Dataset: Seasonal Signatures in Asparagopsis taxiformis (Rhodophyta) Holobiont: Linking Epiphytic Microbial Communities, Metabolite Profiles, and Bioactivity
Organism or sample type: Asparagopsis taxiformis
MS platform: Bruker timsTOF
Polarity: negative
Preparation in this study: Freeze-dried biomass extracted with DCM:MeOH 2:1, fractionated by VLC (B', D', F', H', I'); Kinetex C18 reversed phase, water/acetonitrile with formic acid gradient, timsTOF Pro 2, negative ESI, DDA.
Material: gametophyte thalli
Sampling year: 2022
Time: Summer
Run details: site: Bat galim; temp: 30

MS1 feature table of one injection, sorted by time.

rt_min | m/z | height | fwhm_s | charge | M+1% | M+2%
9.96 | 525.372 | 5.9e3 | 11 | 1 | 34 | 36
9.96 | 351.252 | 5.2e3 | 7 | - | - | -
9.96 | 607.458 | 4.2e3 | 26 | 1 | 37 | -
9.96 | 365.265 | 4.1e3 | 51 | - | - | -
9.99 | 555.464 | 3.1e4 | 9 | 1 | 35 | 9
9.99 | 569.480 | 1.2e4 | 9 | 1 | 38 | -
9.99 | 545.435 | 5.4e3 | 9 | - | - | -
9.99 | 441.263 | 4.5e3 | 49 | 1 | 35 | -
10.02 | 383.353 | 3.2e4 | 7 | 1 | 27 | -
10.05 | 561.456 | 2.2e4 | 7 | 1 | 36 | -
10.08 | 309.281 | 4.9e4 | 7 | 1 | 20 | -
10.08 | 589.452 | 4.1e4 | 7 | 1 | 33 | -
10.08 | 479.375 | 1.1e4 | 21 | - | - | -
10.08 | 523.398 | 5.8e3 | 13 | - | - | -
10.08 | 353.216 | 4.6e3 | 15 | - | - | -
10.11 | 607.422 | 8.5e3 | 7 | - | - | -
10.18 | 507.406 | 2.4e4 | 8 | - | - | -
10.18 | 493.390 | 1.1e4 | 8 | - | - | -
10.24 | 575.472 | 3.2e4 | 11 | 1 | 37 | 15
10.24 | 720.295 | 1.3e4 | 9 | 1 | 27 | -
10.24 | 451.293 | 1.1e4 | 110 | 1 | 31 | -
10.24 | 405.287 | 6.4e3 | 75 | 1 | 32 | -
10.24 | 328.286 | 5.8e3 | 11 | - | - | -
10.30 | 670.509 | 7.8e3 | 6 | - | - | -
10.30 | 377.295 | 5.7e3 | 72 | - | - | -
10.33 | 311.296 | 1.5e5 | 8 | - | - | -
10.37 | 603.467 | 2.3e4 | 13 | 1 | 37 | -
10.37 | 134.895 | 7.9e3 | 94 | - | - | -
10.40 | 389.310 | 1.4e5 | 80 | 1 | 28 | 6
10.40 | 375.294 | 9.3e4 | 72 | 1 | 27 | -
10.40 | 459.327 | 7.2e3 | 11 | - | - | -
10.43 | 627.485 | 1.4e4 | 8 | 1 | 36 | -
10.43 | 673.490 | 1.3e4 | 6 | - | - | -
10.43 | 687.506 | 7.3e3 | 6 | 1 | 41 | -
10.43 | 665.462 | 6.2e3 | 8 | - | - | -
10.43 | 609.474 | 4.9e3 | 6 | - | - | -
10.46 | 686.309 | 1.6e5 | 15 | 1 | 30 | 6
10.46 | 700.325 | 5.9e4 | 15 | 1 | 34 | 7
10.46 | 607.422 | 3.5e4 | 8 | 1 | 41 | 12
10.46 | 621.438 | 2.8e4 | 8 | 1 | 42 | -
